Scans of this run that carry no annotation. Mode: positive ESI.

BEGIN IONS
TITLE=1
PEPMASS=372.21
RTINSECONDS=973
299.15 15
301.12 30
314.32 15
318.19 8
319.05 30
335.61 21
337.11 21
354.12 43
354.92 32
363.14 100
END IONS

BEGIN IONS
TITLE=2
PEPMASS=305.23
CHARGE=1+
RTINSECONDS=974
154.92 4
159.01 11
172.95 6
207.09 3
245.15 4
251.18 28
263.11 4
269.05 100
273.06 3
287.01 58
END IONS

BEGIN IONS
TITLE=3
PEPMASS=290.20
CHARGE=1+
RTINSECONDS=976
186.26 9
228.42 7
244.93 100
248.87 19
256.14 8
262.04 9
272.06 22
273.00 11
281.18 28
290.27 21
END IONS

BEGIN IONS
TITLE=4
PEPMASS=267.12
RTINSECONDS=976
195.30 8
211.19 18
221.06 18
225.10 17
225.85 8
231.07 13
239.03 10
249.04 100
249.93 8
267.07 25
END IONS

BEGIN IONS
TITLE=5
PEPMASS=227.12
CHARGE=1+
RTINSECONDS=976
110.98 23
112.92 16
140.92 70
153.15 15
158.95 34
169.16 23
185.96 23
208.23 13
209.09 85
227.08 100
END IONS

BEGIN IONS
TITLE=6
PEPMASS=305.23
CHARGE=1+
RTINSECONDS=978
145.09 4
158.86 7
159.95 3
216.61 7
245.09 5
246.18 4
252.10 17
270.11 89
288.05 67
288.96 100
END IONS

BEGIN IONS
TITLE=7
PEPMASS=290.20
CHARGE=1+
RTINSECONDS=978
163.09 9
185.13 9
228.38 8
245.19 18
246.08 38
249.01 17
250.04 26
255.17 11
273.13 100
290.54 11
END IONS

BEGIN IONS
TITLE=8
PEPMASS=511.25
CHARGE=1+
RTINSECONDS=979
267.11 88
268.12 100
392.17 2
413.31 5
480.51 3
494.13 15
494.73 4
503.64 3
END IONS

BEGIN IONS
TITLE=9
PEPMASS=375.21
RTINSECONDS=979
207.04 6
259.09 11
277.00 9
293.27 8
305.15 34
329.04 6
339.09 21
357.15 100
358.33 5
375.18 8
END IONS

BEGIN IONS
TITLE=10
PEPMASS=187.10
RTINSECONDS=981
87.90 7
100.94 12
110.95 100
124.90 9
128.93 52
143.01 6
144.95 12
145.81 25
155.05 18
169.05 30
END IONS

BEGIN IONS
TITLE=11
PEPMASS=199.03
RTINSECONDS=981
68.92 28
81.01 37
82.96 57
95.06 29
96.94 68
106.97 28
110.94 33
120.99 32
157.89 58
199.15 100
END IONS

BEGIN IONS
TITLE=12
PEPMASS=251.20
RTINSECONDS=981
134.97 14
145.04 22
149.19 17
153.10 60
181.02 15
195.10 16
204.98 19
215.12 68
233.15 100
251.08 25
END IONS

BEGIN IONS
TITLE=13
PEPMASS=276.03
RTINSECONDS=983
197.20 20
215.07 58
216.27 41
217.16 17
233.23 17
234.85 100
257.28 15
257.93 48
259.14 21
276.22 31
END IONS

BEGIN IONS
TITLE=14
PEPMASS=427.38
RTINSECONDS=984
128.98 36
147.12 7
189.02 7
268.50 8
269.00 100
286.98 58
349.06 7
381.33 9
391.18 9
418.34 12
END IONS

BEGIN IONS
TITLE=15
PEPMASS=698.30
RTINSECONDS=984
467.08 4
581.54 10
618.42 32
627.28 22
635.75 6
660.96 100
662.47 29
663.10 29
680.39 25
681.21 53
END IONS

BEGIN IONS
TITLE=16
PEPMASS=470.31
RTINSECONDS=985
208.38 29
325.24 37
399.28 27
417.04 100
425.18 28
429.22 26
435.13 37
452.78 99
461.43 29
470.23 18
END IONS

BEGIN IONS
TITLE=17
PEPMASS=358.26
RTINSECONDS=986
265.16 91
273.13 95
291.04 89
313.02 39
323.16 26
326.46 24
340.11 100
341.31 38
342.27 24
349.44 31
END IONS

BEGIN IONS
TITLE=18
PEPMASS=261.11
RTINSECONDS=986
201.06 100
216.20 9
219.02 39
220.09 13
240.02 34
243.00 25
243.95 10
248.36 9
248.89 9
261.06 39
END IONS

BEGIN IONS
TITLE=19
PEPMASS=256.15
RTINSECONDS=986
130.09 12
179.05 100
193.91 22
214.92 19
229.04 6
235.55 8
237.63 6
238.19 35
238.79 20
256.28 14
END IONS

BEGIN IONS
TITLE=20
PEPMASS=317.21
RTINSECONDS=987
121.29 6
161.25 10
221.21 5
229.13 11
263.32 14
267.91 10
271.24 7
275.74 15
281.02 24
299.18 100
END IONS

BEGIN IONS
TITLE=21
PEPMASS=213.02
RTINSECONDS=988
87.97 13
119.04 13
166.81 100
169.97 19
171.06 13
171.87 15
177.09 12
195.12 74
200.98 12
212.98 24
END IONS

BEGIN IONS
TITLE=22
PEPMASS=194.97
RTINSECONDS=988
57.93 3
132.92 6
134.92 20
136.01 5
151.13 3
152.84 4
153.89 100
162.95 6
177.05 15
195.14 5
END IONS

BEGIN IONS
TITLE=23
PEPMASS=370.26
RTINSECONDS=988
197.00 26
281.16 30
299.11 100
316.82 74
317.36 59
321.18 68
335.17 79
351.25 51
352.30 34
353.16 59
END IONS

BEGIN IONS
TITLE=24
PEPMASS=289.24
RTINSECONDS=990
229.21 19
231.19 23
236.02 11
243.09 11
247.96 19
253.00 41
261.29 18
270.69 16
271.19 100
289.21 22
END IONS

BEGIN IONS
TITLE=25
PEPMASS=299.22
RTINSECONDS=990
171.21 12
173.21 14
185.05 15
239.15 15
253.07 41
263.13 38
267.15 68
271.23 11
281.12 100
299.14 20
END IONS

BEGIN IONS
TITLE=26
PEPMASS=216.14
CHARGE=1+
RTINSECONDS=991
117.07 14
129.01 4
157.06 100
159.00 43
159.94 6
174.09 9
196.22 5
198.10 10
199.12 4
215.91 11
END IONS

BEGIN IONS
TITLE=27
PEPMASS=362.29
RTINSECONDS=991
179.14 11
199.11 7
267.18 100
298.96 97
302.15 5
308.23 6
317.23 5
326.99 7
344.38 17
345.35 13
END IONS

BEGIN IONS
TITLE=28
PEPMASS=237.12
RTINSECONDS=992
159.04 27
181.14 42
183.17 12
191.07 16
193.07 16
194.89 15
195.96 23
216.50 70
219.05 100
237.05 25
END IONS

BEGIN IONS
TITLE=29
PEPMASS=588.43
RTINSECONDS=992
277.19 11
377.34 13
397.32 10
406.02 7
483.35 12
524.94 7
532.06 9
570.41 26
571.08 100
578.49 31
END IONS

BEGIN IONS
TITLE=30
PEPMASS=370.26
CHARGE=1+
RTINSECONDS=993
128.89 48
146.86 56
220.17 17
240.75 22
258.92 100
325.17 21
329.14 21
353.13 93
353.96 71
355.69 26
END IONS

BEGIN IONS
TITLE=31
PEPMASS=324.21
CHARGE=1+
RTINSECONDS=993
251.30 3
268.14 25
269.09 100
307.07 7
307.84 3
END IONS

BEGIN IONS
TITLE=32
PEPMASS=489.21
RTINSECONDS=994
277.15 5
293.26 8
311.14 6
317.11 7
391.18 100
394.57 13
409.29 7
453.27 12
471.26 13
480.81 7
END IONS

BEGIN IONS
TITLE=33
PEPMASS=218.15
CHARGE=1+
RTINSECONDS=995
104.95 19
113.95 19
125.96 43
143.03 23
145.00 39
159.12 20
169.05 50
175.99 34
187.03 100
218.12 50
END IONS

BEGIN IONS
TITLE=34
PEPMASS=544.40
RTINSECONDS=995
335.09 3
355.14 19
373.07 49
378.96 3
419.14 6
447.13 11
468.96 3
481.04 6
498.87 3
527.12 100
END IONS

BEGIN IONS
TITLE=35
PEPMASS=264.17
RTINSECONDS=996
147.12 35
148.10 64
159.94 60
186.14 78
190.11 42
204.05 100
208.12 66
219.19 35
228.04 33
246.00 86
END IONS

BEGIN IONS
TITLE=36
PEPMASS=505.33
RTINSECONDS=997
238.93 6
292.69 9
331.19 10
391.35 9
411.65 6
447.38 19
458.80 5
463.79 6
487.14 8
505.43 100
END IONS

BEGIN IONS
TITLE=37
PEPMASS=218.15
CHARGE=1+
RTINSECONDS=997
144.00 21
145.03 20
145.97 23
168.95 25
170.01 33
177.00 35
187.07 39
188.05 100
200.99 21
203.07 30
END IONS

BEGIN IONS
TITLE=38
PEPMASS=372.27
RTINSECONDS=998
128.99 7
238.53 11
239.04 18
278.26 7
283.19 17
301.23 32
319.09 69
336.97 100
354.02 14
355.19 17
END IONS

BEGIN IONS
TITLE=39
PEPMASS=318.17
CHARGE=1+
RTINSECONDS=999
114.08 15
177.03 25
203.09 16
205.01 25
216.92 50
259.20 20
261.99 14
273.13 21
290.14 15
300.14 100
END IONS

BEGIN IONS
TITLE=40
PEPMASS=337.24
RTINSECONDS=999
119.22 3
161.20 4
256.13 3
261.38 5
283.17 9
291.10 10
295.04 5
301.14 41
319.19 100
328.69 13
END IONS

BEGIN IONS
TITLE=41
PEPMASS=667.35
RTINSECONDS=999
269.09 20
378.16 13
468.95 12
489.20 21
543.15 23
585.15 20
601.48 87
621.07 19
648.59 51
649.25 100
END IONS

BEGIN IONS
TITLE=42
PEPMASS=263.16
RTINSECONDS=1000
147.01 50
159.03 56
161.01 43
185.08 62
189.03 49
203.06 100
207.00 89
218.09 34
227.13 36
245.06 78
END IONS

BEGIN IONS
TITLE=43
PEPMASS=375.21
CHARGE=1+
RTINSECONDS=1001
156.90 7
222.95 15
276.93 7
301.20 94
302.16 20
339.03 15
344.97 11
354.46 11
357.10 100
375.03 18
END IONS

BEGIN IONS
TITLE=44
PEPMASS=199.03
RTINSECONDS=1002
68.87 35
80.86 39
82.92 77
94.89 35
96.93 84
106.96 37
110.96 31
120.99 53
157.99 100
199.08 99
END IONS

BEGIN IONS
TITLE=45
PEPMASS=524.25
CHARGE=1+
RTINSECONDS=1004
281.20 12
391.19 17
426.14 45
427.67 11
447.10 14
466.23 11
468.45 14
496.01 16
506.10 22
515.19 100
END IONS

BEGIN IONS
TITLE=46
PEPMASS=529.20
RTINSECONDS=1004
377.51 18
378.85 21
431.22 100
455.38 26
483.18 23
492.92 19
501.48 21
510.61 36
512.49 25
516.21 21
END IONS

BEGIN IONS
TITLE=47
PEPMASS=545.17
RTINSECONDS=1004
303.19 4
355.14 13
373.12 92
374.18 6
419.09 4
447.07 66
474.90 4
509.24 10
527.23 100
528.21 9
END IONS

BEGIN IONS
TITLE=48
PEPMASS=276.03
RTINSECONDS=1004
161.06 8
215.19 26
216.13 12
234.85 100
245.01 6
257.15 7
258.18 29
259.11 8
267.11 6
276.15 15
END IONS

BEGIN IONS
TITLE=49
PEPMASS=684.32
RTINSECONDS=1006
273.07 25
281.31 34
411.53 31
429.15 77
466.43 100
537.41 38
648.50 45
666.18 70
667.08 97
684.33 40
END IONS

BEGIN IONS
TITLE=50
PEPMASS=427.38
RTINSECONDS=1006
128.90 28
140.93 7
243.26 4
268.94 100
287.04 36
301.23 8
331.39 3
353.00 3
381.15 6
409.50 10
END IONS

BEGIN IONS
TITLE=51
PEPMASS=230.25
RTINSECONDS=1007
83.03 2
106.06 2
161.08 2
189.01 11
202.80 3
208.92 2
212.22 90
213.05 13
216.07 2
230.29 100
END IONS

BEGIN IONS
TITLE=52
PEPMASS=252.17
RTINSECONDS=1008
139.88 18
193.07 30
206.14 27
210.91 24
216.29 23
224.16 20
233.73 41
234.27 43
243.14 33
252.20 100
END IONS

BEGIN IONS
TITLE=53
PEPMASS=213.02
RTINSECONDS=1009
94.02 10
118.95 21
166.84 100
170.19 10
170.94 22
171.94 32
177.00 17
185.10 12
195.09 78
213.04 13
END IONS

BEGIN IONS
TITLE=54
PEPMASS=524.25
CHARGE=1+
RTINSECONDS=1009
175.14 11
206.93 8
385.06 9
421.26 13
455.29 7
479.20 15
480.28 19
489.16 14
507.17 100
513.76 32
END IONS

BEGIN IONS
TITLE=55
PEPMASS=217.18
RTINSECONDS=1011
123.03 15
126.98 19
149.13 15
170.82 29
172.97 14
175.08 23
175.90 29
196.08 30
198.94 97
217.20 100
END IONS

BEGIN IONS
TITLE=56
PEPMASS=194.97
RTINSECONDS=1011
57.95 4
134.97 22
137.99 4
149.02 4
152.89 5
153.87 100
163.12 3
174.19 3
177.11 10
195.10 8
END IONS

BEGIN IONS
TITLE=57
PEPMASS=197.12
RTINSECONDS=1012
107.09 9
135.03 85
136.98 11
155.10 10
155.79 14
161.15 22
165.14 9
169.13 21
178.39 8
178.95 100
END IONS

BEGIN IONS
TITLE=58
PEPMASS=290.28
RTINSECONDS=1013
97.93 100
205.14 27
217.90 5
245.11 8
246.21 7
249.12 20
262.17 5
272.06 44
273.07 19
290.06 5
END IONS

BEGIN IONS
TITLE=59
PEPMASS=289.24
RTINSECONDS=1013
144.83 8
189.20 9
191.19 12
219.15 22
229.30 22
231.18 34
247.89 23
249.07 13
271.06 100
279.81 14
END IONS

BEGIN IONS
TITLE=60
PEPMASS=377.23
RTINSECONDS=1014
259.06 10
264.16 14
269.82 7
277.15 10
331.15 18
337.23 8
341.20 26
358.39 18
359.24 100
360.01 11
END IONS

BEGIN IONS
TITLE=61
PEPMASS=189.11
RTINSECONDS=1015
119.00 18
129.05 60
143.11 20
145.25 24
147.11 54
147.89 48
156.98 78
161.15 16
171.05 100
189.04 20
END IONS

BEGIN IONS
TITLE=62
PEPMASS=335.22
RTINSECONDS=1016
155.03 9
219.04 9
231.11 11
239.32 9
263.44 13
275.11 22
281.03 28
289.18 17
299.18 88
317.12 100
END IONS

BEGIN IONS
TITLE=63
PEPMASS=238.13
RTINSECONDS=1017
130.91 9
163.03 5
175.02 15
184.15 16
193.18 20
194.03 12
202.14 16
210.24 36
220.10 100
238.28 15
END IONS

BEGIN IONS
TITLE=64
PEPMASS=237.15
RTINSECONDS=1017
159.10 15
173.20 9
181.07 8
183.16 40
191.10 16
192.16 8
201.15 55
215.98 16
218.97 100
237.06 13
END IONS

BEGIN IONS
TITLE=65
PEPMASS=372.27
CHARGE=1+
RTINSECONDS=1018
220.07 16
237.98 45
263.06 13
284.28 14
302.26 52
315.17 8
319.17 9
320.02 100
337.53 11
355.05 20
END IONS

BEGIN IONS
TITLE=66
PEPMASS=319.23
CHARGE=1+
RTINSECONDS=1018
187.96 4
189.91 3
204.14 3
206.02 3
246.11 3
266.22 14
274.02 8
281.11 3
284.10 18
302.13 100
END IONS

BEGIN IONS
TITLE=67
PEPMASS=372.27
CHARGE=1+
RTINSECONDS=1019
183.16 11
201.24 6
219.08 18
236.95 55
283.26 9
301.19 76
319.13 100
337.08 9
353.94 6
354.97 5
END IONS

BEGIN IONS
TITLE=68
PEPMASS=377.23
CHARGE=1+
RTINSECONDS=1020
117.97 14
212.08 40
232.21 9
259.17 10
264.14 100
265.18 16
289.12 5
359.19 30
360.25 13
361.03 15
END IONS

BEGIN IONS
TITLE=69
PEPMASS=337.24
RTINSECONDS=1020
187.15 8
223.18 12
235.10 8
237.13 6
281.19 8
291.05 10
299.29 7
301.25 25
305.19 7
319.13 100
END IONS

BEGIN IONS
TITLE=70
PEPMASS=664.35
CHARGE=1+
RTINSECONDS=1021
213.24 27
323.07 29
467.26 63
484.49 38
522.68 24
566.48 27
578.49 22
608.21 25
628.87 85
646.70 100
END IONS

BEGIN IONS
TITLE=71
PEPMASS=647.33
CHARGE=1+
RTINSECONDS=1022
273.16 21
367.28 42
467.54 21
475.34 18
500.12 19
549.16 68
575.17 77
600.67 31
629.36 100
638.58 34
END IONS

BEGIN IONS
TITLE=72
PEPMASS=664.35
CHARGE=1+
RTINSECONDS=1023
354.95 23
468.51 21
585.01 16
609.54 15
618.87 28
628.56 22
630.28 23
646.64 27
647.29 100
648.08 36
END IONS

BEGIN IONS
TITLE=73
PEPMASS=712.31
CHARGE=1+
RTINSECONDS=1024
326.97 53
338.21 100
431.28 32
509.54 19
645.00 17
650.96 18
652.88 56
666.81 61
694.92 70
695.64 55
END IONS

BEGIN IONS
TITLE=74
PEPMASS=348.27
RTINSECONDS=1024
177.25 15
226.95 15
264.22 23
276.24 14
284.77 20
288.17 48
303.26 23
307.08 20
330.02 27
331.07 100
END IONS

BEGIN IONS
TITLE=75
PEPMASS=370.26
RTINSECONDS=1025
130.77 15
187.17 26
253.25 16
263.04 23
281.08 42
299.18 100
317.08 67
335.01 51
352.45 27
353.08 16
END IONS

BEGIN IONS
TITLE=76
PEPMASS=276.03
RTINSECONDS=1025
210.99 15
230.06 17
234.37 19
234.89 100
239.29 41
251.67 17
257.23 67
258.11 57
258.99 77
276.22 30
END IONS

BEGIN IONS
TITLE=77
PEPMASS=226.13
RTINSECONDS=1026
134.26 8
144.18 18
149.10 12
166.02 15
170.13 16
184.99 54
205.47 100
208.06 40
214.09 15
226.12 100
END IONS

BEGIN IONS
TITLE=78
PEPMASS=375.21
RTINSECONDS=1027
245.09 21
247.14 18
259.16 14
275.17 7
293.57 6
301.29 19
305.12 21
354.95 8
357.07 100
375.36 8
END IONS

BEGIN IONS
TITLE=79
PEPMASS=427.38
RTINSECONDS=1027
128.97 14
269.04 100
286.91 47
315.03 6
353.36 41
354.24 11
389.22 7
390.22 9
409.25 24
409.86 15
END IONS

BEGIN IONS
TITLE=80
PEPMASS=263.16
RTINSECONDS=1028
146.99 31
159.10 58
160.98 40
185.06 64
189.04 42
203.16 72
207.04 56
216.95 35
227.09 33
245.06 100
END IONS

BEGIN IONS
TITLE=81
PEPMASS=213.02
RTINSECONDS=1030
88.04 17
118.93 11
157.15 12
166.86 100
171.00 27
171.88 13
177.16 9
195.07 88
198.14 14
212.99 41
END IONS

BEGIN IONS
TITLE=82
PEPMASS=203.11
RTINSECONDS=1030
124.99 9
156.90 14
159.16 10
161.10 21
173.56 7
175.07 13
182.53 100
184.99 69
191.28 16
203.07 13
END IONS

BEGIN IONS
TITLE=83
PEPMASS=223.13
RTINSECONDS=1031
148.98 23
159.11 16
163.06 9
177.01 94
181.12 12
181.97 12
185.56 9
187.07 20
194.72 12
205.03 100
END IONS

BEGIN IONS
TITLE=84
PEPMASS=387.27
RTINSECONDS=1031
164.96 4
241.18 7
259.22 3
277.29 22
295.02 9
333.04 3
349.15 3
351.24 19
369.15 100
378.51 3
END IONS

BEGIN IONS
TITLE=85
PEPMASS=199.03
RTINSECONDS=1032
68.88 32
80.94 30
82.96 66
94.96 36
96.94 59
106.93 35
110.98 30
121.03 38
157.93 79
199.17 100
END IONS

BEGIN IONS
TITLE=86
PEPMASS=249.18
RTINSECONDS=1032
147.05 9
161.04 8
163.09 17
164.86 8
189.32 19
193.06 12
207.11 10
213.02 33
231.08 100
249.23 11
END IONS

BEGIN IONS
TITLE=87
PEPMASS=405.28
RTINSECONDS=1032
276.65 16
281.41 13
291.45 18
331.50 11
333.29 13
342.11 13
347.27 28
359.03 22
387.04 100
404.97 11
END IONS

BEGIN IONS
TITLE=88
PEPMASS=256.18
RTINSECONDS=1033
130.14 64
156.10 19
183.28 15
193.90 82
208.86 24
214.90 67
229.09 12
235.54 23
238.15 100
256.28 95
END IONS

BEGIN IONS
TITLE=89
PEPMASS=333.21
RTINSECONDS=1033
171.12 12
183.13 10
200.99 15
218.92 12
225.16 19
243.03 11
261.15 19
296.56 13
297.32 59
315.23 100
END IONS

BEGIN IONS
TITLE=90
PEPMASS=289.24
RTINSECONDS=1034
145.08 14
156.07 14
206.95 11
243.27 10
247.86 21
253.16 23
261.11 10
271.10 100
274.39 10
289.20 13
END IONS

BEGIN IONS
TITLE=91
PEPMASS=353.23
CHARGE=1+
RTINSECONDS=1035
193.31 18
273.13 14
289.20 25
297.03 17
299.29 41
307.17 19
334.34 19
335.13 100
337.87 19
353.32 46
END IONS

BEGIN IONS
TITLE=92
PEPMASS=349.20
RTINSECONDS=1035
157.19 8
217.07 9
266.17 14
274.85 11
295.34 15
307.14 11
313.31 20
328.06 11
331.16 100
348.88 12
END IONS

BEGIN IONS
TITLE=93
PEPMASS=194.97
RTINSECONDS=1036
57.98 4
133.08 6
134.97 16
138.00 6
152.32 4
153.00 4
153.91 100
174.06 7
176.94 11
195.10 6
END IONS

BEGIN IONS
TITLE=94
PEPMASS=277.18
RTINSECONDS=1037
160.99 26
163.14 27
165.05 22
209.07 16
227.06 47
235.11 35
245.02 96
259.01 100
261.09 20
277.15 23
END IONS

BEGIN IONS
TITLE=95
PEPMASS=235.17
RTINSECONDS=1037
161.16 6
175.10 8
176.95 5
179.06 100
189.00 10
192.95 12
193.99 42
217.19 73
220.09 5
235.11 33
END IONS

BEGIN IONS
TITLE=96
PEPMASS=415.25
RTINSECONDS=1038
162.97 2
205.21 2
223.25 20
347.21 3
369.24 100
379.16 3
397.02 15
409.78 3
END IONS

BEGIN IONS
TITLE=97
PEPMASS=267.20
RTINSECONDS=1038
123.15 4
149.20 3
202.92 6
207.10 9
209.06 4
213.20 4
221.16 5
231.09 11
249.17 100
267.07 18
END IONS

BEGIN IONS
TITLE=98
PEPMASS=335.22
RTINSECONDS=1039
237.10 11
243.07 12
263.10 19
271.28 12
281.17 16
289.05 15
299.16 82
317.20 100
318.70 17
335.08 27
END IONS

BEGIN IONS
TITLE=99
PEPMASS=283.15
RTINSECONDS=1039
125.06 5
134.15 6
149.10 2
197.23 2
205.04 36
223.00 100
247.26 3
265.01 16
283.34 6
END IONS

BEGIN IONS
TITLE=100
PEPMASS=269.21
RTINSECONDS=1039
167.19 11
183.16 11
185.07 4
223.10 4
224.92 11
233.20 12
237.17 8
251.11 100
256.56 10
269.26 30
END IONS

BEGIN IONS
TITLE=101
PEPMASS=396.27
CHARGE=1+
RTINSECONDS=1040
285.28 32
289.14 34
307.25 28
325.20 68
343.20 100
360.41 22
361.20 27
378.13 62
379.20 36
386.55 23
END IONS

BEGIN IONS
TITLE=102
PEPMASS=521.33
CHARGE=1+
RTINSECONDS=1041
423.23 5
463.22 5
467.26 6
468.25 12
485.30 4
486.19 50
495.04 8
503.17 3
504.07 100
505.47 4
END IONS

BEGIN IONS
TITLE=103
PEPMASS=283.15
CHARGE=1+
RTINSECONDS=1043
125.09 2
206.04 40
223.00 11
224.05 100
248.25 2
266.13 5
267.04 9
283.24 10
END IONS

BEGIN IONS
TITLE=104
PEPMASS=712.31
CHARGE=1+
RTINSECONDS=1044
396.29 18
460.33 24
516.37 12
575.23 41
601.17 4
614.01 100
635.04 24
677.07 78
694.16 93
695.04 10
END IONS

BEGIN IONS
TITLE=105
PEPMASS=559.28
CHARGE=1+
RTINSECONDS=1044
504.29 4
522.17 11
523.27 5
539.32 2
540.29 100
541.23 46
542.26 5
END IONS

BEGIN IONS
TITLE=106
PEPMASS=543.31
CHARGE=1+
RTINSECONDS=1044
400.19 40
418.29 64
488.29 2
489.35 7
506.41 14
507.22 41
524.35 11
525.16 100
END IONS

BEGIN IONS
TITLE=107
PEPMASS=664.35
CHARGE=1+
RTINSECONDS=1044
231.14 91
323.19 100
484.90 42
500.19 55
510.65 26
551.37 31
558.31 28
607.46 73
629.17 35
635.77 35
END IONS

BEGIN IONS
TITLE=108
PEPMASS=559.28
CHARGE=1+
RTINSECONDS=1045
504.21 4
522.17 10
523.35 13
524.25 2
540.20 100
541.24 79
542.19 24
543.26 3
END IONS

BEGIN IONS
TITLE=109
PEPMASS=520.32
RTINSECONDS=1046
166.87 3
402.40 4
421.59 2
457.30 5
466.31 22
482.89 5
484.20 77
485.38 2
502.10 100
503.21 7
END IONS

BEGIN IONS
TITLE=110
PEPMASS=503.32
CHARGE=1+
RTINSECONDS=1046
342.55 2
466.18 18
467.38 46
484.05 5
484.69 5
485.24 100
500.39 2
END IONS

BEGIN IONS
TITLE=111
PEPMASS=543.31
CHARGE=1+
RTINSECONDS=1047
400.27 28
401.25 37
418.30 39
419.23 53
489.32 5
507.25 45
508.20 51
524.29 9
525.29 84
526.22 100
END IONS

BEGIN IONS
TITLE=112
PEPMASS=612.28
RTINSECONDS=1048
476.50 3
484.18 5
496.89 4
559.27 100
565.50 5
570.99 4
575.89 7
577.01 7
594.49 12
599.99 11
END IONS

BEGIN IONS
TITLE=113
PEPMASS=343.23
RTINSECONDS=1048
213.06 10
227.01 7
231.09 9
237.27 8
255.18 13
265.23 8
273.10 7
289.13 17
307.18 32
325.18 100
END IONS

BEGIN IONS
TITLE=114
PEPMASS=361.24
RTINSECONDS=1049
189.08 4
267.27 4
278.98 6
289.08 4
301.37 3
307.21 12
315.81 3
319.04 5
325.12 52
343.12 100
END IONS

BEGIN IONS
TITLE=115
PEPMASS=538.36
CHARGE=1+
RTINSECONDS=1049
487.10 3
504.24 4
505.15 21
522.18 18
523.11 100
END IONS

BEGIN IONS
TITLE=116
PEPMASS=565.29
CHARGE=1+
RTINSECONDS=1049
521.13 11
522.01 13
527.15 12
528.25 9
529.20 11
545.14 23
546.26 71
547.18 100
548.41 30
565.33 47
END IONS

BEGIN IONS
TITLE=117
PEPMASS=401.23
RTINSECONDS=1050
244.98 4
285.13 38
303.21 20
331.24 28
337.25 5
343.14 5
365.31 13
383.18 100
391.82 7
401.31 12
END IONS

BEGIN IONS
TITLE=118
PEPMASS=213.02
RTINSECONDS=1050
87.97 17
118.89 18
166.77 100
169.14 24
170.14 12
171.00 9
185.18 15
192.50 12
195.14 70
213.12 22
END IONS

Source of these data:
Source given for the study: sea water
MS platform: TSQ Vantage (Thermo Scientific)
Material: surface seawater
Method: reverse phase LC, TSQ Vantage SRM, ESI
Setting: coastal bay, surface water
Data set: MetaboLights MTBLS293 - GNPS Metabolites from surface seawater collected in Narragansett Bay
Keywords: sea water
Accession: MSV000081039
